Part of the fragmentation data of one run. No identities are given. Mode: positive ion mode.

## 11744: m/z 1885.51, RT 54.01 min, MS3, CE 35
mz,intensity
609.9282,2
1156.7690,7
1708.6558,5
1738.2117,15
1744.6195,3
1799.7665,3
1821.7122,2
1822.8114,2
1839.5363,5
1849.8517,5
1852.1224,9
1856.2152,21
1861.0067,5
1863.6740,100

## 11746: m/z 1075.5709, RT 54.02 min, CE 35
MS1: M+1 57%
mz,intensity
506.4747,39
788.5991,36
811.6163,37
832.1064,42
870.0398,37
953.0984,100
954.2904,40
961.5822,49
962.5135,51
987.7068,50
1003.9983,40
1052.1116,38
1053.2198,67
1056.3170,44

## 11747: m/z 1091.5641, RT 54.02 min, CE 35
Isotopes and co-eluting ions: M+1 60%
mz,intensity
587.3226,31
644.4066,58
761.5812,26
784.7220,24
845.7546,23
959.6770,57
977.4158,58
978.5801,100
984.5914,72
990.4788,24
1001.8599,33
1009.7744,23
1037.0598,80
1068.8149,43

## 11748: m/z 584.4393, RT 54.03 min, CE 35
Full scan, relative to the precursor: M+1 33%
mz,intensity
199.1623,3
227.1002,7
295.2629,3
340.2042,33
358.1916,10
408.3840,1
424.6753,3
425.2839,28
453.2118,100
538.3912,4
566.2910,21

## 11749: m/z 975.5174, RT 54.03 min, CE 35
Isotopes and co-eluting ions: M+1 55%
mz,intensity
599.8894,59
830.6509,54
832.1047,54
846.5845,93
864.5814,47
931.6816,100
933.4594,40
936.3467,50
947.4991,46
949.7400,41
957.4991,48
958.5801,59
959.4055,72
960.5843,57

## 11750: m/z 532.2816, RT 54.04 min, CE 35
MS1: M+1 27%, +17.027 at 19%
mz,intensity
228.1641,3
246.0572,3
287.0339,3
300.1549,2
328.2252,3
344.1572,28
359.3113,100
374.1655,2
401.0524,53
473.9025,2
486.3501,4
492.4927,2
514.1553,61
523.0839,3

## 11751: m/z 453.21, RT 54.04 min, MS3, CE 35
mz,intensity
226.9670,3
295.1626,3
322.4783,1
340.1400,83
368.2785,3
408.2652,5
425.2998,100

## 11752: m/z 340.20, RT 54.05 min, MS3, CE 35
mz,intensity
199.0971,2
227.0006,100
295.1165,35

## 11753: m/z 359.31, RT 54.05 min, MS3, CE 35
mz,intensity
132.1339,2
143.1609,21
171.0391,28
189.1049,100
228.0331,20
246.0409,18
256.3857,2
274.8444,3
312.4388,28
313.3709,26
314.2139,5
316.8135,3
341.1344,42

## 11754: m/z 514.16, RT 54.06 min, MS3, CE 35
mz,intensity
252.2023,2
256.2960,5
269.2413,3
296.3574,2
306.0278,2
313.1227,4
326.2224,6
349.4459,2
372.8755,3
383.3619,11
401.2286,100
451.4791,5
486.0172,10
496.6028,2

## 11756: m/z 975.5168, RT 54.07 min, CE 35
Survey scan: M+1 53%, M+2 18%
mz,intensity
602.3954,35
615.3028,22
678.4698,18
715.2990,29
729.7300,18
730.5161,18
809.3263,18
817.9266,17
826.5198,17
843.3996,100
853.7413,23
857.3795,29
870.3379,16
899.7142,32

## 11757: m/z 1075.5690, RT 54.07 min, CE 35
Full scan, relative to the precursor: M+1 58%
mz,intensity
506.3083,60
680.5728,39
747.2463,33
797.5786,27
802.5804,29
856.7153,25
892.7731,62
939.1835,34
974.1055,25
1017.4102,34
1028.8479,82
1042.5448,59
1049.6914,100
1060.0792,68

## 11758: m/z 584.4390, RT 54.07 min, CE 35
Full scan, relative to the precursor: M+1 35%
mz,intensity
199.1631,3
227.1114,9
245.1645,1
295.0931,4
340.2209,33
358.2628,6
408.3190,2
425.2697,28
453.2222,100
538.4003,3
566.4095,17

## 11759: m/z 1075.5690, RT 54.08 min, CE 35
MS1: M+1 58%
mz,intensity
556.5107,55
644.3819,60
666.4691,62
672.0831,66
838.2365,60
909.7607,100
911.9594,41
915.8384,44
923.0719,38
945.7922,43
957.4672,67
987.2112,61
1039.1738,46
1058.6842,90

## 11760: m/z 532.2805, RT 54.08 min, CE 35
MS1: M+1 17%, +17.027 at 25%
mz,intensity
169.1331,9
269.2022,12
270.2047,17
300.2282,9
310.1698,15
328.1251,22
344.0887,11
359.2856,91
401.0091,88
486.3149,10
487.4640,8
514.1138,100
515.1558,18
523.0740,11

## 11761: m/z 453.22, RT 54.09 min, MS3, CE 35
mz,intensity
199.1313,2
227.0443,7
295.0965,3
340.1728,84
408.3215,5
425.2304,100
425.8463,1

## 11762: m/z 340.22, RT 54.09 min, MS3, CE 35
mz,intensity
199.1870,6
227.0063,100
295.1085,52

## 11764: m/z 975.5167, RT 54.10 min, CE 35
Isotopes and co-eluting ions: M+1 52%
mz,intensity
669.4684,19
713.3902,26
715.2922,37
716.2378,21
718.8564,21
755.3496,36
773.4111,31
792.3508,24
828.5983,37
843.6142,100
900.1525,24
927.7679,45
955.6767,57
957.6992,31

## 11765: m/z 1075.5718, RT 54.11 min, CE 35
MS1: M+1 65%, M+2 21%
mz,intensity
464.3982,64
512.6080,42
589.3687,61
651.2515,94
731.9344,56
736.2755,30
926.6621,37
927.6622,34
946.6185,26
988.5394,42
1011.2693,62
1024.7087,60
1057.5981,100
1066.7827,65

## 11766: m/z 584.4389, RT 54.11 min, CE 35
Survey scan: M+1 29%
mz,intensity
199.1545,2
227.1287,9
295.2446,4
340.1208,36
358.2509,8
368.3402,1
408.1327,1
425.2495,33
453.2502,100
538.5004,4
566.3696,24

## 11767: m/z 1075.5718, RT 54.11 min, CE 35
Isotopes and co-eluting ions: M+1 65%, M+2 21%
mz,intensity
597.2120,10
653.1332,15
679.5574,22
718.4733,11
789.4012,11
817.6991,14
858.0957,19
913.8108,10
945.5823,11
948.3187,16
963.9764,15
971.9166,11
1050.3162,100
1058.6409,55

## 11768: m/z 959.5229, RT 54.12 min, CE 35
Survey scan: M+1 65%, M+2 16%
mz,intensity
698.6200,32
700.1786,29
716.3838,44
790.6584,28
795.4138,29
813.2819,34
829.5624,76
843.0164,48
884.6282,39
907.6285,36
919.0502,31
932.4720,29
942.3051,100
943.4937,48

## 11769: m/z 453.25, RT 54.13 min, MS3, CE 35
mz,intensity
227.1125,3
272.1469,1
295.2680,7
322.4820,4
340.1177,97
368.0952,2
408.2362,6
425.2345,100
425.8646,2

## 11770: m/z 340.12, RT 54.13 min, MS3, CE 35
mz,intensity
227.0147,100
295.1387,57
314.1120,1

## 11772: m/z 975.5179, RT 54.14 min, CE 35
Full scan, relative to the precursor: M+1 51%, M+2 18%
mz,intensity
578.3613,52
581.4109,57
593.2752,45
653.1077,51
770.7247,44
793.5092,56
838.3730,78
844.7221,52
862.8819,59
876.5347,47
908.0275,100
909.7389,75
956.9443,48
958.3630,49

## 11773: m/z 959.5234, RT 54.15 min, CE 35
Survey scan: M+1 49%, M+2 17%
mz,intensity
476.9067,24
570.4145,23
641.1582,23
684.1284,29
795.8985,32
829.4313,92
899.4905,63
908.8635,79
917.9063,77
920.1202,23
938.1567,56
941.8697,23
942.5720,100
943.5056,30

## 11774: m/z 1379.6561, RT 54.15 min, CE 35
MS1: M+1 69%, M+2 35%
mz,intensity
814.6161,44
981.1440,59
991.4792,57
1019.0786,41
1065.8633,38
1133.0796,42
1184.4885,47
1191.8638,100
1216.1362,36
1237.5446,45
1258.3101,43
1287.4120,59
1321.6334,39
1348.0690,44

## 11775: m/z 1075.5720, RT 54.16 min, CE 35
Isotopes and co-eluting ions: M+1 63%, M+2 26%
mz,intensity
533.2170,22
711.5549,17
718.5722,15
824.3156,12
898.3783,14
929.5992,45
945.8911,33
960.7600,14
977.6947,19
1004.9448,14
1013.3923,100
1015.1128,22
1019.2444,17
1059.0139,37

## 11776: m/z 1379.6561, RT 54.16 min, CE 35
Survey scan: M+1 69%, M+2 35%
mz,intensity
741.4567,29
1151.6666,27
1166.7532,27
1204.5887,31
1210.1445,39
1220.8242,38
1243.2594,63
1294.3075,39
1319.7401,43
1344.2750,34
1357.7163,100
1360.7854,61
1361.8333,31
1363.0295,75

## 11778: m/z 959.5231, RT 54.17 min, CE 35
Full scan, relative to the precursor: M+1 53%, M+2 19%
mz,intensity
594.4303,39
680.2390,37
697.5007,100
740.2004,54
741.1193,41
813.5373,54
828.2048,78
853.4028,68
886.5903,94
914.8865,39
930.5361,39
941.0127,45
941.6667,69
945.4345,40

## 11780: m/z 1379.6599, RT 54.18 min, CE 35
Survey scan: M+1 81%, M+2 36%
mz,intensity
874.3137,62
933.4673,68
1009.8715,71
1019.1672,52
1099.4857,56
1112.1161,52
1166.7739,82
1222.4613,57
1225.4236,100
1241.4896,59
1301.7371,48
1307.5736,60
1317.7136,48
1320.0916,100

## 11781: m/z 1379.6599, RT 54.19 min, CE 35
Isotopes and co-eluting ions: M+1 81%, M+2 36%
mz,intensity
960.2336,35
1058.7053,37
1084.1731,36
1095.1405,40
1140.0536,61
1171.2806,94
1232.3510,52
1257.0352,35
1258.4604,54
1264.0293,42
1318.4407,56
1361.1277,96
1362.1431,100
1362.9797,98

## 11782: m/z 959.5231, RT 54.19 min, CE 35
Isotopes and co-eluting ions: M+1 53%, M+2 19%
mz,intensity
768.8701,71
780.3835,48
782.6682,55
812.5319,44
828.4753,78
829.5736,66
830.4234,92
838.7506,79
869.0458,64
876.7735,45
895.5597,100
923.8329,43
927.2005,58
943.5007,44

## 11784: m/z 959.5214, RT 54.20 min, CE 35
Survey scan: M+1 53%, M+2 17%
mz,intensity
443.0425,24
615.4042,26
633.0603,30
702.8730,58
739.0160,30
811.5475,21
863.9097,22
885.5460,36
893.8502,100
913.3252,32
920.7829,28
922.8070,53
928.4551,22
934.2756,20

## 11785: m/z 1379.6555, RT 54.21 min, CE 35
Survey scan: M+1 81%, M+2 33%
mz,intensity
865.4902,40
982.6915,36
1019.4823,38
1031.9039,40
1100.7830,89
1163.6469,91
1166.6775,81
1204.7469,100
1250.3501,39
1256.7494,44
1306.3458,57
1335.6650,41
1360.4868,77
1363.3386,47

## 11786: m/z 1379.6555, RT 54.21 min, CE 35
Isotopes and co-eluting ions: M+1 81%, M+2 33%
mz,intensity
1083.4751,80
1140.8840,74
1151.7539,67
1171.2562,100
1205.7637,88
1218.8816,63
1223.5698,65
1234.5845,63
1262.6964,61
1275.0105,75
1293.0763,62
1322.7656,89
1344.5361,63
1362.6039,63

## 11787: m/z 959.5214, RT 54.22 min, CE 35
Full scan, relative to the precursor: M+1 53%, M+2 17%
mz,intensity
561.0580,20
570.3442,30
735.3987,21
825.5284,34
830.3778,57
838.9987,100
844.3334,28
845.7938,19
847.9334,25
858.4927,18
890.8232,28
892.8596,22
939.1708,17
943.5165,18

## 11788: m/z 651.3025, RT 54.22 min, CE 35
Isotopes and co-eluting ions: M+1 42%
mz,intensity
337.2670,1
436.3677,9
462.2988,3
480.1241,5
494.2475,8
559.2635,2
575.3881,3
583.3791,3
591.2459,1
601.2578,7
615.1826,2
619.2775,100

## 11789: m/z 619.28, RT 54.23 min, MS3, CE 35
mz,intensity
311.2736,2
337.2185,15
357.2246,2
401.3127,31
436.3262,100
462.2386,27
480.2307,13
494.2021,11
495.3004,3
557.3015,4
559.2914,2
575.1968,10
583.3537,22
601.3259,52

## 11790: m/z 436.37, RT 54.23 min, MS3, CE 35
mz,intensity
150.9641,1
268.3633,3
271.0082,1
297.3577,1
311.3065,92
312.3065,100

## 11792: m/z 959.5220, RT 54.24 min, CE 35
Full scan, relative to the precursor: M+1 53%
mz,intensity
439.4253,23
443.2566,23
687.0038,32
714.6559,23
765.6198,29
785.4003,30
794.3030,55
812.8470,23
822.5794,24
828.7065,100
867.2679,42
873.9636,35
877.5313,41
943.3082,51

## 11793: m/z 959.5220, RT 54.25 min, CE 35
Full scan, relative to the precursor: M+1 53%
mz,intensity
528.4678,37
602.2913,47
605.3520,34
717.5084,75
782.2991,62
813.6041,60
818.3852,47
830.2384,51
839.0333,76
844.3784,38
850.2900,41
871.8021,44
904.5639,39
943.4331,100

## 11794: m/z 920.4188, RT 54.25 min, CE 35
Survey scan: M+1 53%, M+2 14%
mz,intensity
347.1388,6
364.2170,5
410.3233,5
493.1437,9
511.1331,8
553.1481,7
595.2780,5
612.2984,9
630.3748,12
640.2630,64
658.2399,100
755.2541,6
827.4586,4
902.4374,4

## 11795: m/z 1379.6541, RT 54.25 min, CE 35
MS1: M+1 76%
mz,intensity
539.4596,53
911.6487,29
1100.0649,60
1102.6908,39
1174.5654,37
1208.6844,40
1243.1775,23
1258.1819,27
1259.0458,100
1278.5934,71
1324.9786,36
1328.3502,33
1337.8920,48
1363.4430,80

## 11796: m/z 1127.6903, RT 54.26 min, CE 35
mz,intensity
524.5135,9
637.5028,15
641.2460,13
655.5728,9
736.0886,17
750.3676,35
751.7408,10
770.5084,21
865.4736,75
883.4443,83
978.4839,75
996.0781,51
996.7031,100
1109.6198,11

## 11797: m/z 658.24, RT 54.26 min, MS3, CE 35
mz,intensity
277.0875,5
364.4396,13
397.3038,5
424.1704,7
508.2455,5
511.2326,20
529.2750,5
539.3220,4
553.1763,18
612.2641,9
622.3584,4
623.2601,7
630.3057,23
640.2275,100

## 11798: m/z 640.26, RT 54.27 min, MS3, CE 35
mz,intensity
319.1616,11
345.9506,17
347.3262,38
364.3730,14
447.1502,12
465.1555,22
475.1615,11
493.1876,100
511.1403,75
594.7211,16
595.5054,16
612.3054,73
622.1271,25
623.2692,68

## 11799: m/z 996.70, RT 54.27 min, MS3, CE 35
mz,intensity
420.4482,9
520.8134,26
696.4473,34
784.6194,36
865.6326,33
867.9139,31
883.4452,85
919.3730,12
974.1694,23
978.6562,100

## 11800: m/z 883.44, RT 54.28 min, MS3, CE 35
mz,intensity
295.2469,14
395.6036,7
396.8821,20
454.8760,10
524.6324,31
623.6719,15
637.4636,18
653.3266,27
734.8765,11
752.2185,87
770.3726,36
837.9955,13
855.4085,6
865.3248,100

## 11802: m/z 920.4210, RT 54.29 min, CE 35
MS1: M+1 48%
mz,intensity
347.1667,6
410.2538,4
424.2096,4
466.2316,4
493.2285,12
508.0591,4
511.2363,11
553.1657,6
612.2513,7
630.3517,12
640.2313,70
658.2258,100
755.0346,7
902.2603,6

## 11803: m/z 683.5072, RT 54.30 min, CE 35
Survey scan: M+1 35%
mz,intensity
281.2503,2
326.0945,4
340.1777,2
358.2491,1
411.3091,3
439.1999,30
453.2015,4
471.3507,2
507.2622,2
524.3359,5
552.2945,100
566.2867,2
639.4855,1
665.3846,15

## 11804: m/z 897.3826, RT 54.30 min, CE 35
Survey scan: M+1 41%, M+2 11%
mz,intensity
475.2194,22
482.4370,22
568.6356,25
588.3997,38
645.2363,18
652.3552,18
716.2462,100
727.7458,17
781.6995,49
782.5115,43
784.4557,29
790.9446,32
851.6704,18
879.5185,47

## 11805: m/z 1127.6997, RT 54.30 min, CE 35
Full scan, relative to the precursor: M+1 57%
mz,intensity
524.2137,11
623.2653,9
637.2470,20
641.4449,7
750.3748,14
752.2372,10
754.4663,13
770.4235,17
865.4711,33
883.4362,66
968.4872,7
978.5370,31
996.5669,100
1109.7710,16

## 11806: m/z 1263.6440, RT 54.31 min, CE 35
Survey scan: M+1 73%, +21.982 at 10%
mz,intensity
772.6695,26
958.5596,52
995.9260,37
1013.5089,44
1051.5516,36
1128.5802,47
1132.3831,28
1137.4497,47
1147.4163,92
1148.6527,28
1170.5626,56
1207.0939,100
1225.8784,79
1244.4226,58

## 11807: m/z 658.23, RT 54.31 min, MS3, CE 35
mz,intensity
267.0708,20
276.9757,19
364.1724,43
448.4034,11
484.3454,10
493.0762,19
529.3707,19
553.2968,47
571.1553,20
594.5110,12
612.2056,32
623.2779,10
630.0501,27
640.2730,100

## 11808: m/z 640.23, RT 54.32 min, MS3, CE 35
mz,intensity
277.1964,15
295.0621,11
347.2235,51
364.1438,29
447.3401,11
466.3529,21
475.0148,13
482.8930,8
493.0823,100
494.3999,12
511.1359,59
553.2714,9
612.3145,54
622.9880,53

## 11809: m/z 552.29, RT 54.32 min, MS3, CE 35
mz,intensity
226.9851,1
281.1003,1
326.2544,5
340.0781,3
394.1299,3
411.2154,9
439.2163,100
449.1121,3
453.2111,20
467.4061,3
506.8344,1
507.4453,11
524.3580,28
534.3294,3

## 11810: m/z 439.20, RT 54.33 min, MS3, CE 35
mz,intensity
226.9962,6
229.2665,6
281.0711,8
308.4974,6
326.1262,100
340.2194,64
354.1614,3
394.2715,5
411.2795,96
421.5557,4

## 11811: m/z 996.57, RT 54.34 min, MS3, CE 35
mz,intensity
524.4414,22
623.3290,12
637.1265,16
736.9258,33
750.4126,77
766.9240,17
883.0464,52
883.8579,22
897.6179,39
950.5254,13
960.6353,51
968.7118,15
978.5406,100
979.1871,14

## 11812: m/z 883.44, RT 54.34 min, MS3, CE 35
mz,intensity
429.5776,12
524.0917,22
550.1151,9
637.2360,15
639.1852,4
657.5760,4
681.2668,7
752.4457,62
768.5867,9
770.5441,12
837.3934,4
847.7646,9
855.5774,15
865.4553,100

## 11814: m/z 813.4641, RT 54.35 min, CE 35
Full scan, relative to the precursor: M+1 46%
mz,intensity
320.3387,49
427.3143,58
430.3400,52
439.5331,100
446.2964,48
500.4471,44
552.4962,74
579.0430,74
662.7175,76
682.5873,56
700.6553,43
713.7239,88
778.6043,45
796.2282,49

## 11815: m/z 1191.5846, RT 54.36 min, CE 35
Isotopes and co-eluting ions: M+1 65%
mz,intensity
868.4226,42
871.1438,28
911.8439,82
955.6721,35
1057.6584,28
1076.3804,53
1079.7594,49
1116.8467,36
1125.7623,51
1133.7253,34
1144.6599,100
1162.7246,34
1166.8760,94
1173.2130,36

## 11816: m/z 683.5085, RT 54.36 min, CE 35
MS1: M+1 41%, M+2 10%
mz,intensity
281.2282,1
326.1961,4
340.1349,1
358.3452,1
411.3268,4
439.2620,34
453.2753,4
471.2981,2
507.3096,2
524.4424,9
552.3004,100
566.3743,4
665.4230,10

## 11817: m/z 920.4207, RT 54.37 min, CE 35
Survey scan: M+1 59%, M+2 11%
mz,intensity
364.3121,5
410.2246,5
448.2333,5
466.2025,7
493.2067,12
511.3504,11
612.2630,7
613.1392,4
623.2279,7
630.2704,10
640.3636,59
658.3569,100
671.4273,4
901.5397,5

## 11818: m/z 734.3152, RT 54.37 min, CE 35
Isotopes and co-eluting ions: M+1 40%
mz,intensity
390.2675,4
461.2020,6
471.2354,4
472.2625,4
489.1721,33
556.3217,6
574.3857,14
584.2559,6
587.3815,4
588.2454,17
602.3040,100
603.3839,6
715.3529,17
716.1707,9

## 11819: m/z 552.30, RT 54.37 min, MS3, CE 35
mz,intensity
281.2589,1
326.1293,5
340.1149,2
394.3904,3
408.2769,1
411.3110,8
425.2800,3
439.2246,100
453.3083,14
467.2991,2
507.3438,11
524.3332,31
534.4070,2

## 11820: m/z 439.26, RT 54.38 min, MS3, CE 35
mz,intensity
212.9477,3
281.3512,2
295.1764,5
308.5394,2
326.1351,96
340.2328,15
394.2494,3
411.1971,100

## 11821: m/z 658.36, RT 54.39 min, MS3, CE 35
mz,intensity
346.2921,3
347.0813,3
364.2479,23
424.3339,5
466.4972,4
492.9968,5
511.3829,4
553.2995,12
612.3412,8
613.2949,6
622.1439,7
623.1583,5
630.3945,10
640.3198,100

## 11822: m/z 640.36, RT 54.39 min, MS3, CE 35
mz,intensity
267.9302,9
346.9180,30
442.2570,11
465.1496,11
493.1987,100
511.1216,75
548.8231,9
553.3281,18
595.2481,26
610.4136,11
611.6934,12
612.2965,63
622.5253,57
623.3406,24

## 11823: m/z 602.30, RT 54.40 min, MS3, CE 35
mz,intensity
390.3040,7
439.3170,15
461.2411,10
471.3910,7
475.1684,8
489.2486,100
501.5341,4
503.3120,40
517.1059,5
530.9601,12
556.4491,9
557.2867,24
574.3461,74
584.3541,14

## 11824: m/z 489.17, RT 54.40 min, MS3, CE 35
mz,intensity
185.1647,2
212.9954,6
331.2029,8
344.0374,2
345.2757,2
369.1747,2
376.0193,74
390.2291,30
438.8748,2
444.4136,11
460.2924,4
461.2083,100
461.8853,11
475.1746,2

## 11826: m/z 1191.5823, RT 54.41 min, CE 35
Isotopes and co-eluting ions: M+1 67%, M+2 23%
mz,intensity
411.4276,19
712.3235,30
832.7898,11
974.6925,15
1027.6201,18
1039.6321,24
1077.6377,20
1089.5933,24
1090.8418,14
1129.2894,70
1139.5150,59
1143.8812,9
1174.7037,100

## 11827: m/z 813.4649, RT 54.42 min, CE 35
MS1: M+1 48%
mz,intensity
421.4135,21
439.3912,47
457.3958,61
569.3160,8
579.3354,13
597.4150,21
615.4026,100
633.0275,14
681.7182,11
682.4543,11
724.3691,8
794.2142,8
795.4481,15
804.7765,5

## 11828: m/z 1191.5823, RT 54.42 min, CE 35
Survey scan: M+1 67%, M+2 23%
mz,intensity
721.1603,30
803.4867,42
842.0035,41
842.6248,33
847.3866,35
948.2820,29
988.0939,42
1050.7500,25
1100.7908,67
1104.2865,40
1117.7700,46
1148.8123,52
1157.3342,26
1175.4287,100

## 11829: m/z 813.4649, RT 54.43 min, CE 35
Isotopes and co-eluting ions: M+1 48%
mz,intensity
439.2846,37
497.7504,17
549.2521,22
598.4307,37
625.5715,23
682.5350,57
692.5886,16
695.9518,18
755.5317,15
791.2082,15
795.8411,33
796.5244,100
799.2491,24
805.1478,25

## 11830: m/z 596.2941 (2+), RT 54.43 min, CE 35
mz,intensity
317.1751,56
430.2017,74
464.4355,46
483.1557,45
539.4203,33
549.3693,62
550.5173,48
559.3140,28
564.5414,31
574.3208,33
577.3620,93
578.5762,100
689.8058,32
792.0539,35

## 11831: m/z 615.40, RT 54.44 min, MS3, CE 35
mz,intensity
243.0953,100

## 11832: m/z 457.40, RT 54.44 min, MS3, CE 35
mz,intensity
203.0694,30
303.4070,100
421.3903,51

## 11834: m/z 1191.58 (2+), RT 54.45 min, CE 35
mz,intensity
1726.5953,12
1865.8383,18
1908.0227,16
1957.6757,11
1965.6531,45
1969.4376,86
1971.6962,18
1974.1617,44
1990.4537,48
1993.2200,18
1994.1106,16
1995.3279,100
1996.9415,23
1999.5763,63

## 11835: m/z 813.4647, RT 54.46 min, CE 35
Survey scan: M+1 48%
mz,intensity
421.4420,23
439.4592,48
457.3447,70
564.5424,18
567.1401,17
597.3250,22
609.2663,22
615.2945,100
633.2823,43
681.5510,59
682.4711,60
743.6021,17
795.4587,57
803.8181,31

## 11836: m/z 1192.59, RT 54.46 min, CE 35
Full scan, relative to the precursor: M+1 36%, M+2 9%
mz,intensity
676.2260,32
729.4933,33
754.3936,31
1029.6760,45
1062.1367,34
1064.9363,34
1086.7085,30
1093.0376,100
1093.7712,30
1137.5471,73
1140.2926,31
1147.5905,36
1168.9663,57
1174.7368,56

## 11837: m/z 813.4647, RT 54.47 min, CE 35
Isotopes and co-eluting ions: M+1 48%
mz,intensity
421.2849,20
439.4952,22
440.3896,53
457.3221,52
458.4561,54
476.1387,17
580.4130,36
597.4537,19
598.4079,23
615.5901,44
616.4835,100
682.5764,20
699.9433,16
771.3831,22

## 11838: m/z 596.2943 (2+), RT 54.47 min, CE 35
mz,intensity
317.2639,28
430.1092,24
482.2908,51
525.7380,31
560.3812,23
563.9648,27
565.0834,37
577.3754,54
578.5063,37
586.8388,26
648.4865,100
801.2380,26
906.7443,24
980.7086,32

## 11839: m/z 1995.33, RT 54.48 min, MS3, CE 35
mz,intensity
1859.6233,7
1862.9436,30
1884.3733,6
1897.1838,5
1907.2654,10
1920.4148,35
1924.5708,12
1949.5217,9
1970.9226,7
1973.3477,21
1977.4895,100
1978.9424,30
1983.6799,21
1991.3127,44

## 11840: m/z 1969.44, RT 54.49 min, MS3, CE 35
mz,intensity
1766.2642,10
1838.9211,8
1857.5947,49
1873.0110,22
1875.7175,12
1902.5618,28
1911.4224,11
1923.1833,16
1935.8450,9
1940.2117,16
1956.5457,9
1958.6216,33
1962.7759,8
1963.7493,100

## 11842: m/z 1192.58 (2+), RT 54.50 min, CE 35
mz,intensity
1869.4489,10
1893.8878,9
1910.5831,14
1912.0833,12
1916.9208,32
1927.8123,50
1928.9340,27
1965.5060,9
1967.3728,11
1968.9550,35
1979.9752,7
1985.8357,37
1987.6849,100
1999.9723,13

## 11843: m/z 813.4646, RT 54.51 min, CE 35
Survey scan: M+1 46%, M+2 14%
mz,intensity
421.4861,14
439.3564,76
440.3269,9
457.4823,72
458.3373,13
569.3117,18
597.3719,41
615.3314,100
616.4007,18
633.1293,11
682.3723,30
683.5082,13
795.3905,16
796.3373,12

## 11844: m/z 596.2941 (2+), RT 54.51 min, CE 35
mz,intensity
430.2967,100
431.3396,32
445.1823,44
449.5207,27
545.8635,33
553.7408,55
577.3501,87
578.2846,49
586.4459,67
751.3668,48
795.6405,50
859.2946,36
873.1496,26
906.3428,47

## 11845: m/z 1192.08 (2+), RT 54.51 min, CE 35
mz,intensity
1856.5350,28
1859.3553,13
1860.3800,15
1880.7618,13
1910.3278,25
1922.3700,44
1941.3358,34
1947.0881,10
1962.7816,70
1969.5837,20
1973.1664,51
1978.0917,80
1981.1584,100
1996.5524,30

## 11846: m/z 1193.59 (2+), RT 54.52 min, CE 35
mz,intensity
1799.0886,16
1868.2416,19
1899.7758,23
1923.2343,19
1954.4034,28
1959.4191,37
1960.6410,32
1967.5807,21
1983.2032,48
1987.9031,100
1991.1869,29
1993.2126,27
1996.3134,17
1998.3573,21

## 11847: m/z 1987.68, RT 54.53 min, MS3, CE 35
mz,intensity
1774.3066,4
1844.6392,3
1871.3147,3
1940.5369,7
1943.3518,10
1959.0198,3
1960.0564,3
1965.9102,9
1968.9519,5
1974.5889,15
1975.5256,3
1976.5610,100
1982.2063,2
1985.9690,9

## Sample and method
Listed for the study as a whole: food metagenome, blank sample
Instrument: LTQ-FT (Thermo Fisher Scientific)
This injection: organism: food metagenome; food: Natto
Dataset: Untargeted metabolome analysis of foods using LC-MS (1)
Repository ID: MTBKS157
